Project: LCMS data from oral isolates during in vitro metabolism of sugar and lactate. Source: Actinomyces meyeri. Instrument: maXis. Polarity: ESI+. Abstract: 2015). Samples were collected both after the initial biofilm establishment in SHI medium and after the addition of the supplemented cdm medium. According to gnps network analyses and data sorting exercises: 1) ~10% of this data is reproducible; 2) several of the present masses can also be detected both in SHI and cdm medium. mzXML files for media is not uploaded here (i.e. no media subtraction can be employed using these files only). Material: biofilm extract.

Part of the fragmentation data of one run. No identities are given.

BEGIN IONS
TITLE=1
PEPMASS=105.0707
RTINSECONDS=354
91.0537 12
95.0175 24
100.9925 10
103.0574 16
105.0689 100
END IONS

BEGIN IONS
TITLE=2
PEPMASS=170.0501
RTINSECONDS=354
97.9714 41
103.0246 44
103.0509 32
104.0594 44
105.0684 100
106.0736 58
109.1032 37
117.0076 33
128.9844 36
129.0297 29
131.0495 37
133.0621 35
134.9443 29
144.0299 33
147.9798 71
153.1012 37
165.9919 58
168.0648 36
END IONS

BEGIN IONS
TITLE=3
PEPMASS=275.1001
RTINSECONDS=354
115.0568 14
147.9784 19
169.0582 26
189.0206 60
197.9818 15
207.0304 100
208.0360 21
225.0456 48
230.9494 14
231.0599 20
232.0698 14
233.1260 15
235.0298 33
236.0641 14
236.9490 14
250.0027 14
254.0764 22
273.1065 15
END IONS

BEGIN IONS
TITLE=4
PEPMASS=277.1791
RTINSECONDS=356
130.0626 12
147.0129 20
147.0647 12
169.0647 13
189.0214 71
195.0365 15
207.0328 100
208.0353 32
210.1020 12
219.0489 13
225.0439 33
226.0441 20
231.0607 13
253.0368 22
254.0745 41
255.0773 14
256.1413 13
275.1236 22
END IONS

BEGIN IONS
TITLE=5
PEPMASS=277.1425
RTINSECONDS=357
134.9465 16
165.9920 15
189.0207 73
193.9782 13
195.0385 23
205.0841 15
207.0324 100
212.9501 18
219.0495 19
220.0598 15
225.0435 25
234.0688 14
235.0253 43
237.1480 13
243.0530 17
253.0380 23
254.0761 38
275.2417 13
END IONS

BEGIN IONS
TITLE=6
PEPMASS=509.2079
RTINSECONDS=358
105.0701 18
133.0667 8
134.1040 7
172.0896 8
200.0804 12
207.1069 7
212.0972 7
216.0807 13
217.1908 8
243.0878 63
244.0925 10
275.1659 8
359.1312 7
377.1434 78
378.1443 16
491.1988 11
492.1953 17
509.2013 100
END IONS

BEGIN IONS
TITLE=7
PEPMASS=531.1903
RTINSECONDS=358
130.9971 20
195.0350 34
207.0311 21
226.0489 20
232.0364 18
246.0442 39
279.0873 18
280.9901 18
303.1211 60
325.1303 19
339.0874 21
373.0080 19
379.0526 20
419.1912 20
422.9933 19
491.1891 18
527.0732 21
531.1843 100
END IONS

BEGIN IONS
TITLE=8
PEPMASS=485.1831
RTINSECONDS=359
202.0873 17
207.0298 58
224.0710 60
225.0456 25
226.0548 12
232.1092 12
261.1093 23
296.1036 29
335.0662 13
337.0902 31
339.0890 33
349.1040 14
360.0465 15
413.1453 30
414.1822 12
446.2544 12
468.1853 12
485.1812 100
END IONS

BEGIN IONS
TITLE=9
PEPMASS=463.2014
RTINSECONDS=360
144.0813 13
145.0924 4
158.0783 4
160.0710 6
170.0926 6
184.0724 5
202.0860 42
203.0878 7
204.0961 5
213.0992 9
231.1135 6
232.0971 4
255.0946 4
274.1190 100
275.1208 18
292.1170 4
403.1649 6
END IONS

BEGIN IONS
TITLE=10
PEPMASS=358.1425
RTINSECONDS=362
91.0537 10
173.0418 9
179.0063 10
189.0226 17
208.9871 10
225.0386 9
248.1558 9
253.0955 100
267.1126 12
269.1348 13
270.9237 9
295.1064 41
313.1245 24
318.9767 12
319.1402 10
339.0817 9
340.1291 41
341.1377 10
END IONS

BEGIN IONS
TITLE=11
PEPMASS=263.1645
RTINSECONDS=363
130.0694 5
131.0723 6
147.0780 6
170.0600 6
174.9950 6
179.0009 6
189.0180 14
198.0237 6
198.9911 5
204.8847 5
204.9901 5
205.0727 9
217.9775 5
241.1397 5
245.1179 6
256.0713 6
261.1083 14
263.1615 100
END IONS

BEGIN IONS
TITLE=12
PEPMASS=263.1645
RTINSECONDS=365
130.0717 77
136.9770 35
148.0704 43
162.9342 34
170.0466 91
189.0247 100
193.0314 38
196.0431 39
203.0542 38
206.0886 40
207.0357 94
208.0330 43
219.9536 39
223.0011 42
225.0458 36
237.0653 38
239.1505 41
261.1175 55
END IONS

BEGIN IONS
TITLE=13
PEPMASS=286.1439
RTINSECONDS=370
105.0708 24
128.0302 13
128.9641 13
130.0696 14
135.0015 18
170.0480 16
187.1651 16
193.0176 13
193.9976 22
208.9727 15
213.1912 20
220.9700 15
223.0066 24
230.0217 14
246.0254 17
283.0856 14
284.2050 13
286.1414 100
END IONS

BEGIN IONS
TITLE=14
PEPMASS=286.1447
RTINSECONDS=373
94.0616 11
130.9994 11
152.9780 13
163.9890 13
176.9910 13
182.0412 11
183.0360 14
189.0224 11
207.0339 14
223.0026 11
225.0087 12
231.0612 15
261.0216 11
264.0042 11
264.0285 21
266.2661 11
269.1217 11
286.1409 100
END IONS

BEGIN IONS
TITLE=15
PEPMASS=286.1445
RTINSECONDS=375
119.0834 9
123.1085 8
129.1292 9
162.9902 10
178.9971 7
182.0626 7
189.0283 8
197.1286 9
198.0545 8
205.0019 8
246.0192 8
248.0147 7
248.0555 8
249.1852 8
257.0179 9
259.0255 9
264.0389 7
286.1420 100
END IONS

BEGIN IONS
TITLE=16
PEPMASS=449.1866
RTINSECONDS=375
111.1162 5
130.0630 7
156.0798 6
160.0741 9
166.0583 5
171.0562 9
171.0929 6
202.0862 100
203.0896 26
231.0748 12
237.1414 7
260.1011 11
317.1262 8
331.0202 5
341.2509 6
376.1393 6
389.1442 6
426.8168 5
END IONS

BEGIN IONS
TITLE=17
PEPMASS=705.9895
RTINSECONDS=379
85.0873 13
148.0728 13
293.9361 12
355.1090 13
395.0480 16
421.0757 12
467.4577 16
507.0344 13
514.9567 20
534.1405 14
556.9908 14
575.1011 14
595.6558 14
596.4089 14
605.5370 15
644.0079 100
645.0122 34
646.0084 14
END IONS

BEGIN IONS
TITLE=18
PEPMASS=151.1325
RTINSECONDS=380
105.0703 11
106.0708 4
120.0812 9
134.0970 29
135.1034 100
136.1045 10
151.1315 22
END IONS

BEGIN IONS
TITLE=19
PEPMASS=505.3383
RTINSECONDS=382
184.0822 7
202.0827 8
207.0439 9
297.0766 14
310.1290 8
330.2350 9
331.1252 8
339.0963 14
345.1294 8
357.1107 9
384.7801 9
406.0968 8
409.8718 8
463.1091 8
465.5320 9
481.0706 8
490.1632 9
505.3326 100
END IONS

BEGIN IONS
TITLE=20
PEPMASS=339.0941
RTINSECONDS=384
150.0897 11
160.0838 8
169.0233 10
176.9857 8
178.9770 9
185.9826 9
189.0215 92
190.0225 14
207.0309 100
207.1162 9
225.0422 31
235.1283 8
257.0914 8
271.2383 8
275.1391 8
297.0218 11
337.1027 18
339.0926 68
END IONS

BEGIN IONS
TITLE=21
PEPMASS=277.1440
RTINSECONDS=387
123.0415 31
165.0506 26
170.0521 16
177.0890 23
189.0210 58
190.0246 17
195.0402 20
199.1175 15
207.0322 100
211.0580 16
219.0484 22
225.0439 46
226.0489 25
231.0642 16
235.0249 29
254.0768 32
255.0799 19
277.1413 83
END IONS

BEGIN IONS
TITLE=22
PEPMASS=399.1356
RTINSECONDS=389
149.0601 12
150.0214 16
160.9916 14
207.0305 14
208.0351 14
212.0688 34
238.0886 43
240.9667 14
248.9402 13
278.1019 13
339.0926 27
346.9806 15
357.9972 27
367.9947 30
379.0056 19
383.0527 13
397.2547 13
399.1298 100
END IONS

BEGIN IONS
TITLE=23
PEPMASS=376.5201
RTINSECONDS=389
118.0630 11
144.0807 16
146.0589 48
160.0762 9
174.0985 5
188.0703 100
189.0245 13
189.0732 18
200.0691 15
201.0810 9
224.0813 5
260.0912 15
295.2033 5
297.2070 5
322.0015 5
329.9964 6
339.0866 6
352.9672 5
END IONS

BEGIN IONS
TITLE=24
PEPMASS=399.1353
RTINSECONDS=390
142.0709 43
172.0719 39
189.0225 100
195.0357 52
195.0624 49
207.0343 52
214.0668 35
238.0840 77
239.0797 36
249.0470 36
250.0656 35
250.9854 38
281.0835 36
311.9498 53
339.0930 43
367.9944 57
377.9994 52
381.1569 49
END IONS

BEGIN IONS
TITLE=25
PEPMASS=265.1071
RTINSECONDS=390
101.9487 62
130.0649 84
134.9951 69
169.0311 48
170.0521 62
173.0575 59
189.0313 48
199.0725 47
202.0994 60
207.0308 100
214.8566 52
216.9211 48
217.0501 64
225.0356 49
235.0667 47
254.0784 53
262.0460 47
263.1607 70
END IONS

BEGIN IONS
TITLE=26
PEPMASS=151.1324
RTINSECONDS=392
103.0541 10
104.0554 4
105.0700 25
106.0737 5
118.0701 6
120.0810 18
122.0971 5
124.0732 6
127.0401 10
128.0490 6
134.0956 56
135.1037 100
136.1062 28
136.9840 4
137.1145 5
144.0798 7
149.1209 5
151.1312 24
END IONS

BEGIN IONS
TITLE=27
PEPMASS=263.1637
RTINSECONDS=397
104.0655 8
105.0697 19
113.0589 9
119.0877 10
121.0657 10
131.0860 10
149.0990 9
153.9593 8
170.0469 9
177.0519 9
179.9608 9
193.0030 9
207.0338 11
221.1476 11
223.1350 8
228.0460 14
261.1275 19
263.1601 100
END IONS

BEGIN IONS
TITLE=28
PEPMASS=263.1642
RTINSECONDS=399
121.1007 58
130.9630 45
173.1099 48
179.9688 44
182.1137 45
183.0576 44
189.0220 100
193.0812 53
195.0357 46
201.0317 45
206.1686 45
231.0734 51
240.0100 45
241.0748 49
251.0422 50
261.1060 74
261.1335 50
261.1800 45
END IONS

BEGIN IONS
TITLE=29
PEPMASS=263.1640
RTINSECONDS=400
125.0949 13
134.9557 15
141.0409 16
146.0633 25
165.1364 14
169.0103 14
182.9014 14
195.0421 14
204.9960 13
207.0334 15
215.1250 16
218.9776 14
225.0415 24
229.1532 16
248.0617 15
258.9579 14
261.1116 17
263.1602 100
END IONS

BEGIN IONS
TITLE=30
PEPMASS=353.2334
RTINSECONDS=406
128.0685 31
137.0912 31
144.0801 38
179.0676 37
189.0157 35
190.9688 35
195.0135 30
207.0984 38
239.1075 31
243.1093 31
261.1761 35
273.1393 37
285.0580 35
288.1306 46
315.9450 36
320.2327 33
331.1109 33
351.2078 100
END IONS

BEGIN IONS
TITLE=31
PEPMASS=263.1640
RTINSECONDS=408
105.0321 10
143.0429 11
147.0213 13
163.9953 10
170.0481 13
177.0282 10
179.9662 9
189.0252 10
198.9575 10
203.0515 9
216.0369 11
228.9637 10
234.0964 12
240.0933 11
248.0611 9
250.9322 11
261.1352 9
263.1626 100
END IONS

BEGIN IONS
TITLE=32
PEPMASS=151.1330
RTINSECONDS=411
103.0551 4
105.0704 28
106.0656 7
107.0816 5
110.9737 5
120.0770 10
122.0988 6
134.0960 37
135.1044 100
136.1071 13
151.1303 28
END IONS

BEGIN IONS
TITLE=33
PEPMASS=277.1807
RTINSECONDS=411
151.0502 55
169.0627 28
181.0169 22
189.0223 68
190.0211 21
195.0886 23
207.0325 100
222.9317 30
224.9879 29
225.0461 51
226.0549 26
231.0644 22
235.0840 25
236.0646 25
253.0426 41
253.0937 26
254.0824 24
256.1700 21
END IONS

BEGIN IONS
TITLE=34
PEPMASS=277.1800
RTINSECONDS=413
97.0654 14
115.0504 14
155.0576 17
169.0621 18
189.0227 28
195.0385 24
207.0322 85
208.0286 18
213.0514 17
225.0446 19
230.0459 14
231.0621 31
235.0273 24
253.0412 24
254.0418 14
254.0764 31
257.1967 15
277.1788 100
END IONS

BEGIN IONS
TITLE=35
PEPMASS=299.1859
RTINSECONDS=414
93.0721 60
98.9746 54
105.0700 100
130.9310 53
144.9102 47
183.1195 54
202.0799 61
207.0384 52
227.0733 52
227.1453 55
229.1141 54
239.2349 56
255.1581 54
257.2483 85
258.2545 56
260.0836 57
266.9908 61
275.2648 49
END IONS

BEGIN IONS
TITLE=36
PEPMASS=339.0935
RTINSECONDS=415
141.8955 11
158.1008 11
161.0901 15
171.1438 17
174.0381 11
179.1102 11
189.0218 100
191.0403 13
201.1333 11
201.8367 24
207.0322 83
208.0355 18
211.0956 12
225.0470 37
273.2249 12
303.8165 12
337.1029 22
337.1561 16
END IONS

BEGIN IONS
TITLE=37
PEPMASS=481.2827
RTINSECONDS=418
185.8931 36
207.0297 39
211.9814 48
212.0654 34
249.1932 71
265.9254 39
281.0602 41
289.1552 39
292.2007 100
299.0593 39
322.1195 43
331.1834 35
387.0909 33
419.1139 40
420.8677 40
431.1902 41
443.0819 39
458.2400 35
END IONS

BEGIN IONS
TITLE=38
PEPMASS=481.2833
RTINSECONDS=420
170.9304 9
207.0325 9
219.0396 10
225.0417 9
243.1217 9
262.9932 10
263.9688 15
265.9676 11
273.0966 9
288.0665 9
292.2006 12
323.9759 9
361.1086 10
395.0406 10
403.6987 11
421.2466 24
460.9619 9
481.2779 100
END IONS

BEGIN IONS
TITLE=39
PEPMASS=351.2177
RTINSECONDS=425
120.0824 10
165.1314 11
196.9918 10
207.0469 8
218.9808 9
219.0898 8
229.1264 11
232.0396 8
264.0335 10
270.0140 12
284.1415 8
291.0159 9
302.0714 10
318.0925 13
332.9750 9
349.2011 20
349.2309 8
351.2147 100
END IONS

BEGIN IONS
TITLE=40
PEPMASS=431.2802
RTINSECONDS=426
189.0200 11
207.0345 10
209.0189 8
225.0395 7
249.9997 11
281.0733 14
308.1409 8
339.0793 8
341.9942 9
348.9781 7
353.0385 9
373.1927 7
377.7392 8
378.1184 7
386.0971 7
413.2595 7
429.2626 7
431.2756 100
END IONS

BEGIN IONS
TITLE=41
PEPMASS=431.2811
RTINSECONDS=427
135.0021 8
156.0058 9
163.0130 8
165.0905 8
205.0187 8
225.1552 9
281.0677 13
284.0006 8
338.9427 8
342.0826 9
357.0997 8
386.3591 9
399.1294 8
404.2308 8
409.1834 10
411.0252 8
429.1306 8
431.2760 100
END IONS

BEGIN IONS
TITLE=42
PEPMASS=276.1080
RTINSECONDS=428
126.0374 36
127.0427 17
145.0972 15
168.1114 20
187.0700 15
189.0213 64
195.0408 29
200.0426 15
206.1573 18
207.0323 100
208.0366 25
214.0524 16
231.0584 15
233.1214 30
235.0275 30
236.1288 21
254.0771 55
276.1056 68
END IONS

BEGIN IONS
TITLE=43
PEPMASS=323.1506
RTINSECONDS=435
123.1175 79
156.8871 64
163.9928 66
165.0302 97
183.0982 71
189.0222 100
207.0155 75
223.9624 95
225.0419 64
235.1788 95
254.1516 73
259.9555 74
267.2708 64
268.2185 66
277.2068 70
281.1839 81
302.0301 75
310.0970 81
END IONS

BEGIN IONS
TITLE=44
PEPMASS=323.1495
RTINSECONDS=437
138.0623 8
145.0996 8
158.0558 8
159.0306 9
163.1222 10
166.1201 8
195.0442 9
198.0099 8
212.1205 8
213.0776 10
214.0585 8
240.0255 9
243.0691 8
304.0115 10
307.1949 8
321.1916 8
321.2415 9
323.1459 100
END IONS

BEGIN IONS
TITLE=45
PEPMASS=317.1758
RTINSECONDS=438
130.0647 100
131.0668 13
170.0496 14
173.0524 13
202.0873 28
207.0326 14
236.9583 14
240.0962 16
252.0144 13
266.9942 17
277.1834 14
292.0219 15
296.2028 12
299.1630 19
301.1762 12
307.0972 12
315.1918 21
317.1735 62
END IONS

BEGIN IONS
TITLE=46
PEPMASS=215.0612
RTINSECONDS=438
115.0561 12
130.0639 28
133.0644 11
137.1309 10
143.0728 30
156.0859 17
160.0755 15
170.0496 13
173.0638 18
174.0195 11
174.1117 10
186.0207 10
189.0226 11
200.0345 10
202.0869 100
203.0892 21
210.0444 17
211.0147 10
END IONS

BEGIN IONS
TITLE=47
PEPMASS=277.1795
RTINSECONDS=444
135.1154 12
159.0130 13
161.1483 13
176.9011 12
189.0226 100
190.0307 13
207.0311 59
207.0927 12
210.9077 15
212.9461 12
213.0497 15
218.1334 12
221.0383 15
223.0013 13
226.0448 12
235.0279 34
254.0740 22
277.1772 31
END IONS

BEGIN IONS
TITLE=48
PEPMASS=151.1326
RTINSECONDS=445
105.0689 12
120.0810 5
134.0963 29
134.9410 4
135.1034 100
136.1085 17
151.1309 17
END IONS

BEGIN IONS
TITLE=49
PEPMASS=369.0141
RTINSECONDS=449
112.0812 50
144.0823 65
207.0326 62
229.9282 62
237.1143 100
247.9426 63
254.9324 50
269.9320 51
271.1661 62
293.1075 53
314.9940 52
317.1807 52
327.2293 52
328.0866 58
329.9891 60
338.9955 50
348.9999 62
353.6517 69
END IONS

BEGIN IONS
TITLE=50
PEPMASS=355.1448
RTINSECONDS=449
144.0820 6
166.0610 6
178.0119 6
185.0800 6
212.0675 31
243.1682 7
249.0188 7
268.0683 7
269.8700 6
270.9935 8
289.9170 6
313.2940 6
317.0709 7
317.1947 6
324.6640 8
353.0645 6
353.1751 7
355.1395 100
END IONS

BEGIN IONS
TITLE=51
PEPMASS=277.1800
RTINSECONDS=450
129.9696 9
151.0485 9
175.0004 8
189.0215 34
190.0349 15
207.0341 100
208.0268 8
210.0473 9
212.9452 13
225.0401 28
231.0600 14
234.0781 10
236.0309 10
241.0811 8
254.0764 18
270.2036 10
275.1545 14
277.1772 32
END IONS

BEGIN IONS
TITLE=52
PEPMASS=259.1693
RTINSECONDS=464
121.1052 4
134.9975 4
141.0671 4
141.1167 6
149.1307 5
153.1234 6
160.9841 4
177.0415 6
205.0644 5
207.0377 5
217.0444 5
221.1567 5
232.2124 4
232.9652 5
235.0902 4
253.1120 5
257.2480 7
259.1667 100
END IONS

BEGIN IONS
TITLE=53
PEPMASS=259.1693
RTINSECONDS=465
120.0868 9
123.0799 8
174.0513 12
185.9692 10
189.0213 14
191.9823 9
193.0814 10
198.0911 10
201.1814 10
205.1784 8
207.0241 9
215.0669 8
229.1083 10
237.0840 8
238.0471 9
248.0275 9
257.2384 8
259.1658 100
END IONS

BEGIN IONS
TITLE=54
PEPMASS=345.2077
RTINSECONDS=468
105.0301 63
105.0770 60
148.9824 61
173.0759 45
174.0854 48
184.0768 59
189.0238 54
190.0266 44
193.0923 52
195.0403 100
242.8983 60
274.8589 46
277.1270 41
284.1702 78
335.1792 50
336.0104 63
337.7235 50
343.2202 60
END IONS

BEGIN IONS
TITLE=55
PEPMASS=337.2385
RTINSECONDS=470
145.1115 29
189.0208 57
197.0420 32
204.1476 28
208.0331 43
208.0761 35
219.1309 28
225.0477 49
229.9282 34
246.9972 32
264.8911 29
277.2231 38
281.1702 35
315.0400 30
317.2128 29
320.2291 35
331.2165 33
335.2176 100
END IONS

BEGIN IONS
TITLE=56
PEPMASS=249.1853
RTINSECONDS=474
82.9784 46
109.0616 46
131.0860 58
146.9103 53
149.0359 65
151.0177 52
160.9967 50
184.9446 52
186.0234 73
196.8828 59
205.0728 54
207.0341 100
207.1328 58
208.0274 45
225.0391 45
232.0122 64
243.0317 50
247.0943 70
END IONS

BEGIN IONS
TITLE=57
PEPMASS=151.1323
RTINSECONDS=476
103.0561 5
105.0690 9
108.0791 5
118.0665 7
120.0795 11
134.0950 45
135.1040 100
136.1061 14
151.1310 32
END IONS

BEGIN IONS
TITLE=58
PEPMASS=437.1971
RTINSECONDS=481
132.9290 7
164.9601 7
171.0606 7
174.9925 6
189.0267 8
207.0355 7
217.0825 6
223.0965 7
225.0179 6
234.0442 6
250.0878 6
274.1074 7
303.1278 8
303.1516 6
377.1233 11
388.0549 6
395.4800 7
437.1906 100
END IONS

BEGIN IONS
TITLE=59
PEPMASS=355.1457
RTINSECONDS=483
101.9528 5
144.0807 18
145.0853 15
164.9984 5
193.1283 6
195.0330 5
212.0672 61
224.0099 4
225.2000 5
228.0311 5
250.0909 7
323.1025 5
332.0677 5
332.2019 5
340.1858 4
340.9644 6
353.1693 4
355.1415 100
END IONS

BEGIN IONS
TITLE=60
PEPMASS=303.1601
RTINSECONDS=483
105.0689 9
130.9311 10
140.9866 12
149.1306 9
157.1064 20
183.0927 11
183.1600 9
213.0403 9
238.9352 9
242.0028 9
257.2191 9
285.2025 9
287.2328 11
300.9172 10
301.1347 9
301.1758 9
301.2079 9
303.1561 100
END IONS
